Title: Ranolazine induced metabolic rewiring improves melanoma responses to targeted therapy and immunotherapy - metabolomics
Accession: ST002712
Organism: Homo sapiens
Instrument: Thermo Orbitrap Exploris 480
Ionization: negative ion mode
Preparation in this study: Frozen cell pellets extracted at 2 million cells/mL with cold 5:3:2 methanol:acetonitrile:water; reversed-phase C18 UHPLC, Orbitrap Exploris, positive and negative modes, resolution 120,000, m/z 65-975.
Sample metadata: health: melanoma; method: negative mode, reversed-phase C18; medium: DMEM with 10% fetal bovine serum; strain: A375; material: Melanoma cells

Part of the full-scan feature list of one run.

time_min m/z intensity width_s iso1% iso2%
0.54 97.041 2.2e5 4 - -
0.54 157.087 1.9e5 4 - -
0.54 175.025 1.6e5 3 - -
0.54 155.002 1.4e5 14 - -
0.54 438.914 5.7e4 2 - -
0.54 622.928 5.6e4 3 - -
0.55 168.991 4.7e5 2 - -
0.55 166.975 4.7e5 1 - -
0.55 506.055 4.1e5 2 18 -
0.55 143.108 2.2e5 9 - -
0.55 596.087 1.6e5 2 24 -
0.55 488.045 1.5e5 3 - -
0.55 577.903 6.8e4 4 - -
0.55 561.908 5.7e4 3 - -
0.55 75.009 6.2e5 2 - -
0.55 289.010 4.6e5 3 - -
0.55 86.025 2.8e5 5 - -
0.55 285.911 2.1e5 2 26 -
0.55 109.041 1.6e5 32 - -
0.55 418.030 9.7e4 3 - -
0.55 268.445 9.5e4 4 - -
0.55 127.040 9.4e4 18 - -
0.55 330.937 8.6e4 2 - -
0.55 216.051 7.5e4 3 - -
0.55 267.900 6.5e4 2 - -
0.56 101.024 4.0e5 5 - -
0.56 121.030 2.6e5 6 - -
0.56 113.024 2.2e5 4 - -
0.56 742.068 2.0e5 3 36 -
0.56 208.974 1.4e5 4 - -
0.56 275.007 1.2e5 1 - -
0.56 103.004 1.0e5 5 - -
0.56 404.999 8.2e4 4 59 -
0.56 331.935 6.2e4 2 - -
0.56 573.024 5.9e4 2 - -
0.56 481.977 4.7e5 4 - -
0.56 183.996 3.7e5 4 - -
0.56 115.040 2.8e5 4 - -
0.56 288.947 2.2e5 4 47 -
0.56 305.069 2.1e5 2 - -
0.56 206.968 1.7e5 2 - -
0.56 306.961 1.6e5 4 - -
0.56 69.009 1.6e5 13 - -
0.56 101.061 1.5e5 5 - -
0.56 388.945 1.1e5 5 - -
0.56 307.958 9.5e4 3 - -
0.56 246.939 8.7e4 3 - -
0.56 308.956 7.5e4 3 - -
0.56 457.158 7.4e4 3 - -
0.56 137.005 6.7e4 2 - -
0.56 289.512 6.6e4 3 - -
0.56 169.492 5.2e4 2 - -
0.56 286.910 5.2e4 2 - -
0.57 352.968 5.5e5 4 - -
0.57 402.011 5.3e5 5 14 -
0.57 372.985 4.9e5 2 9 -
0.57 296.999 4.7e5 3 - -
0.57 268.937 3.3e5 4 - -
0.57 377.013 3.3e5 3 10 -
0.57 159.985 3.0e5 4 - -
0.57 615.013 2.8e5 3 16 -
0.57 443.000 2.5e5 4 - -
0.57 613.140 2.4e5 4 - -
0.57 628.056 1.6e5 2 27 -
0.57 159.528 1.3e5 4 - -
0.57 353.004 1.1e5 4 - -
0.57 103.040 9.2e4 29 - -
0.57 467.044 9.0e4 2 - -
0.57 436.957 6.1e4 3 - -
0.57 269.443 5.8e4 2 - -
0.57 636.996 5.8e4 2 - -
0.57 678.985 5.8e4 3 - -
0.57 252.490 5.7e4 3 - -
0.57 368.999 7.0e5 5 - -
0.57 266.900 5.8e5 3 - -
0.57 551.042 5.7e5 3 18 -
0.57 442.017 5.3e5 5 - -
0.57 277.022 4.3e5 6 - -
0.57 521.983 4.3e5 5 - -
0.57 74.025 4.1e5 6 - -
0.57 269.436 3.2e5 4 42 -
0.57 268.916 2.8e5 1 - -
0.57 524.982 2.1e5 2 - -
0.57 113.036 1.8e5 18 - -
0.57 336.973 1.5e5 2 - -
0.57 87.045 1.5e5 7 - -
0.57 275.027 1.2e5 4 - -
0.57 319.007 9.5e4 2 - -
0.57 268.944 8.7e4 2 - -
0.57 598.902 8.1e4 3 - -
0.57 578.902 7.6e4 1 - -
0.57 427.005 7.5e4 3 - -
0.57 68.754 6.4e4 2 - -
0.57 758.986 5.3e4 2 - -
0.57 98.025 4.4e5 6 - -
0.57 288.448 2.8e5 4 - -
0.57 146.046 2.7e5 1 - -
0.57 264.943 2.7e5 2 - -
0.57 67.342 2.6e5 5 - -
0.57 115.076 1.8e5 9 - -
0.57 535.047 1.5e5 2 - -
0.57 95.025 1.4e5 8 - -
0.57 334.958 1.3e5 3 - -
0.57 111.020 1.3e5 5 - -
0.57 92.025 1.3e5 14 - -
0.57 106.041 1.1e5 34 - -
0.57 304.945 9.6e4 2 - -
0.57 465.982 8.5e4 4 - -
0.57 882.099 7.1e4 2 - -
0.57 145.051 7.0e4 11 - -
0.57 310.531 6.8e4 2 - -
0.57 396.994 5.7e4 1 - -
0.58 354.984 4.0e5 4 - -
0.58 174.947 3.7e5 5 - -
0.58 68.014 3.4e5 8 - -
0.58 445.015 2.6e5 3 - -
0.58 403.998 2.3e5 4 - -
0.58 340.993 1.8e5 4 - -
0.58 394.976 1.8e5 1 - -
0.58 505.037 1.6e5 3 - -
0.58 178.973 1.4e5 1 - -
0.58 138.971 1.3e5 4 - -
0.58 212.910 1.2e5 1 - -
0.58 213.908 1.1e5 1 - -
0.58 418.039 1.0e5 2 - -
0.58 247.057 8.0e4 3 - -
0.58 458.948 7.0e4 1 - -
0.58 386.016 6.7e4 3 - -
0.58 399.010 6.5e4 1 - -
0.58 134.047 5.1e4 4 - -
0.58 308.978 3.0e5 6 - -
0.58 427.026 1.3e5 4 - -
0.58 590.930 9.9e4 2 - -
0.58 199.001 9.8e4 4 - -
0.58 344.916 8.6e4 1 - -
0.58 507.993 5.7e4 4 - -
0.59 158.925 5.5e5 1 - -
0.59 210.029 1.7e5 3 - -
0.59 171.139 1.5e5 6 - -
0.59 241.012 1.2e5 5 - -
0.59 257.007 1.1e5 3 - -
0.59 313.079 1.1e5 2 - -
0.59 619.960 5.9e4 1 - -
0.59 261.073 5.5e4 3 - -
0.59 227.398 4.5e5 2 - -
0.59 135.895 3.0e5 3 - -
0.59 273.002 2.0e5 4 - -
0.59 99.020 2.0e5 16 - -
0.59 137.892 1.4e5 1 - -
0.59 99.009 1.4e5 6 - -
0.59 266.958 1.1e5 2 - -
0.59 359.002 1.1e5 4 - -
0.59 152.986 9.0e4 2 - -
0.59 88.040 7.1e4 2 - -
0.59 182.970 7.1e4 3 - -
0.59 556.925 6.9e4 2 - -
0.60 534.942 2.8e5 2 - -
0.60 230.991 2.0e5 3 - -
0.60 260.026 1.8e5 4 - -
0.60 303.083 1.5e5 5 - -
0.60 405.983 1.3e5 2 - -
0.60 632.920 1.2e5 2 - -
0.60 492.953 1.2e5 2 - -
0.60 138.980 9.9e4 5 - -
0.60 303.012 7.2e4 1 - -
0.60 370.003 6.3e4 4 - -
0.60 115.004 6.3e5 2 - -
0.60 380.939 4.0e5 3 - -
0.60 264.952 3.6e5 3 - -
0.60 145.963 2.9e5 52 - -
0.60 415.005 2.9e5 4 - -
0.60 186.990 2.8e5 5 - -
0.60 114.020 1.8e5 27 - -
0.60 568.948 1.6e5 2 - -
0.60 145.014 1.6e5 1 - -
0.60 459.031 1.0e5 1 - -
0.60 290.036 7.5e4 2 - -
0.61 185.989 7.0e5 4 - -
0.61 470.971 4.6e5 4 - -
0.61 603.966 2.6e5 3 - -
0.61 85.029 2.4e5 5 - -
0.61 381.044 2.1e5 3 - -
0.61 704.051 2.1e5 3 - -
0.61 323.029 1.4e5 4 - -
0.61 118.999 1.0e5 1 - -
0.61 656.075 1.0e5 3 - -
0.61 173.009 6.5e5 5 - -
0.61 447.818 4.7e5 3 - -
0.61 387.010 3.7e5 2 - -
0.61 642.774 2.5e5 2 - -
0.61 142.975 1.7e5 3 - -
0.61 200.806 1.2e5 1 - -
0.61 552.954 8.1e4 2 - -
0.61 424.966 4.5e5 3 - -
0.61 178.884 3.0e5 4 - -
0.61 371.015 2.1e5 2 - -
0.61 188.056 2.0e5 3 - -
0.61 365.049 1.9e5 2 - -
0.61 392.905 1.7e5 2 - -
0.61 293.928 1.3e5 2 - -
0.61 359.015 9.3e4 1 - -
0.62 300.049 2.9e5 3 - -
0.62 448.816 2.1e5 2 - -
0.62 211.001 1.9e5 3 - -
0.62 186.965 1.2e5 2 - -
0.62 294.928 6.3e5 2 - -
0.62 684.831 5.8e5 2 - -
0.62 446.820 4.8e5 3 - -
0.62 102.056 4.4e5 2 - -
0.62 268.983 3.4e5 2 - -
0.62 286.843 2.7e5 3 - -
0.62 333.059 2.2e5 2 - -
0.62 545.795 2.1e5 2 - -
0.62 385.817 1.7e5 2 - -
0.62 526.824 1.7e5 3 - -
0.62 740.751 1.7e5 2 - -
0.62 384.820 1.6e5 2 - -
0.62 414.846 1.5e5 2 - -
0.62 284.978 1.2e5 3 - -
0.63 364.945 6.2e5 2 - -
0.63 230.007 4.6e5 2 - -
0.63 261.038 3.5e5 3 - -
0.63 334.880 3.0e5 1 - -
0.63 197.895 2.9e5 3 - -
0.63 782.808 2.3e5 2 - -
0.63 128.035 6.9e5 3 - -
0.63 193.035 5.9e5 2 - -
0.63 88.988 3.9e5 2 - -
0.63 287.841 3.8e5 2 - -
0.63 189.864 3.7e5 2 - -
0.63 624.801 2.4e5 2 - -
0.63 147.030 2.3e5 3 - -
0.64 80.975 4.9e5 3 - -
0.64 110.985 4.0e5 2 - -
0.64 188.866 3.7e5 2 - -
0.64 80.963 2.6e5 2 - -
0.64 201.071 1.6e5 2 - -
0.64 145.051 3.0e5 2 - -
0.65 204.004 6.9e5 1 - -
0.65 167.834 5.1e5 2 - -
0.65 412.786 4.6e5 1 - -
0.65 253.010 4.1e5 1 - -
0.65 104.035 3.8e5 2 - -
0.65 408.745 6.3e5 1 - -
0.65 466.703 5.7e5 1 - -
0.65 166.835 5.2e5 1 - -
0.65 108.902 4.6e5 1 - -
0.65 85.004 3.2e5 3 - -
0.66 382.880 7.0e5 1 - -
0.66 328.059 6.9e5 1 - -
0.66 244.898 6.7e5 1 - -
0.66 174.931 5.9e5 1 - -
0.66 572.928 5.2e5 1 - -
0.66 186.038 4.8e5 1 - -
0.66 504.923 4.6e5 1 - -
0.66 644.902 4.2e5 1 - -
0.66 200.054 4.1e5 1 - -
0.66 408.904 4.0e5 1 - -
0.66 724.908 4.0e5 1 - -
0.66 98.025 3.9e5 3 - -
0.66 474.912 2.6e5 1 - -
0.66 424.934 2.6e5 1 - -
0.66 145.062 2.5e5 2 - -
0.66 296.953 2.4e5 2 - -
0.66 710.893 2.2e5 1 - -
0.66 225.062 1.4e5 2 - -
0.67 528.967 6.8e5 4 - -
0.67 416.953 6.6e5 2 - -
0.67 652.934 6.1e5 1 - -
0.67 87.009 6.0e5 3 - -
0.67 490.925 5.5e5 1 - -
0.67 668.947 5.1e5 2 - -
0.67 432.948 4.9e5 4 - -
0.67 252.947 4.4e5 1 - -
0.67 246.960 4.4e5 2 - -
0.67 748.953 4.4e5 1 - -
0.67 726.906 4.1e5 1 - -
0.67 514.951 4.0e5 4 - -
0.67 586.926 3.7e5 2 - -
0.67 806.912 3.5e5 1 - -
0.67 118.051 3.3e5 1 - -
0.67 436.914 3.3e5 1 - -
0.67 141.012 3.3e5 2 - -
0.67 712.889 3.1e5 1 - -
0.67 610.949 3.0e5 3 - -
0.67 446.943 2.7e5 2 - -
0.67 750.950 2.5e5 1 - -
0.67 364.940 2.4e5 2 - -
0.67 734.937 2.3e5 2 - -
0.67 490.907 2.2e5 1 - -
0.67 500.953 2.1e5 2 - -
0.67 336.930 2.1e5 1 - -
0.67 572.911 1.7e5 1 - -
0.67 500.936 1.4e5 3 - -
0.67 720.922 1.4e5 1 - -
0.67 460.959 7.0e5 2 - -
0.67 101.024 6.3e5 5 - -
0.67 610.970 5.9e5 3 - -
0.67 772.997 5.7e5 4 36 34
0.67 758.981 5.3e5 2 - -
0.67 624.965 5.1e5 2 - -
0.67 542.962 5.1e5 3 - -
0.67 161.046 4.4e5 3 - -
0.67 378.956 4.3e5 2 - -
0.67 219.045 3.8e5 1 - -
0.67 855.000 3.3e5 5 - -
0.67 528.946 3.2e5 1 - -
0.67 690.911 2.9e5 1 - -
0.67 662.963 2.7e5 2 - -
0.67 596.955 2.6e5 3 - -
0.67 692.953 2.3e5 3 - -
0.67 336.948 2.2e5 1 - -
0.67 544.959 2.2e5 3 - -
0.67 808.909 2.0e5 1 - -
0.67 772.914 2.0e5 1 - -
0.67 380.935 1.7e5 1 - -
0.67 380.953 1.7e5 1 - -
0.67 298.932 1.7e5 4 - -
0.67 626.962 1.6e5 4 - -
0.67 818.937 1.6e5 2 - -
0.67 774.955 1.3e5 2 - -
0.68 88.040 4.9e5 2 - -
0.68 71.014 4.4e5 2 - -
0.68 706.969 3.3e5 4 - -
0.68 678.975 3.1e5 3 - -
0.68 462.956 1.9e5 3 - -
0.68 143.035 1.9e5 2 - -
0.68 236.065 1.4e5 3 - -
0.68 69.009 1.0e5 1 - -
0.68 662.102 5.7e5 1 - -
0.68 114.056 5.3e5 2 - -
0.68 115.040 4.4e5 5 - -
0.68 154.062 4.4e5 1 - -
0.68 74.025 3.8e5 33 - -
0.68 346.056 3.0e5 1 - -
0.68 149.046 1.9e5 1 - -
0.68 114.020 1.8e5 3 - -
0.68 131.035 1.6e5 4 - -
0.68 854.918 1.6e5 1 - -
0.68 95.025 1.1e5 3 - -
0.69 374.006 1.5e5 6 - -
0.69 481.983 1.2e5 2 - -
0.69 151.026 6.1e5 2 - -
0.69 444.084 5.7e5 1 - -
0.69 280.078 5.6e5 1 - -
0.69 111.020 5.4e5 2 - -
0.69 129.056 4.9e5 3 - -
0.69 148.044 3.1e5 1 - -
0.69 157.087 2.8e5 5 - -
0.69 151.040 2.7e5 2 - -
0.69 262.976 2.3e5 5 - -
0.69 143.071 1.9e5 5 - -
0.69 85.029 1.1e5 6 - -
0.70 376.097 6.5e5 1 - -
0.70 294.094 6.2e5 1 - -
0.70 273.098 5.8e5 1 - -
0.70 458.100 5.6e5 1 - -
0.70 312.095 5.2e5 1 - -
0.70 302.066 5.1e5 1 - -
0.70 229.108 4.9e5 1 - -
0.70 526.087 4.8e5 1 - -
0.70 257.103 4.7e5 1 - -
0.70 540.103 4.5e5 1 - -
0.70 194.989 4.3e5 8 - -
0.70 121.030 3.8e5 15 - -
0.70 124.002 3.5e5 5 - -
0.70 230.047 3.4e5 2 - -
0.70 171.103 3.3e5 5 - -
0.70 259.119 3.3e5 1 - -
0.70 127.997 3.0e5 9 - -
0.70 271.119 2.7e5 1 - -
0.70 840.984 2.7e5 3 - -
0.70 608.091 2.6e5 1 - -
0.70 692.973 2.1e5 5 - -
0.70 87.045 1.9e5 8 - -
0.70 217.108 1.8e5 1 - -
0.70 672.991 1.8e5 5 - -
0.70 788.971 1.7e5 4 - -
0.70 199.098 1.6e5 2 - -
0.70 754.994 1.2e5 2 - -
0.70 239.077 4.9e5 3 - -
0.70 130.944 4.4e5 3 - -
0.70 344.979 4.2e5 2 - -
0.70 692.991 4.1e5 3 - -
0.70 70.338 3.9e5 4 - -
0.70 813.015 3.6e5 4 - -
0.70 769.010 3.6e5 4 - -
0.70 508.985 3.2e5 4 - -
0.70 620.978 2.9e5 4 - -
0.70 590.989 2.6e5 4 - -
0.70 864.946 2.3e5 4 - -
0.70 79.449 2.2e5 3 - -
0.70 456.972 2.2e5 7 - -
0.70 233.087 2.2e5 1 - -
0.70 960.964 1.9e5 5 - -
0.70 819.013 1.9e5 2 - -
0.70 789.993 1.6e5 4 - -
0.70 842.979 1.6e5 2 - -
0.70 707.989 1.3e5 2 - -
0.70 234.976 1.3e5 3 - -
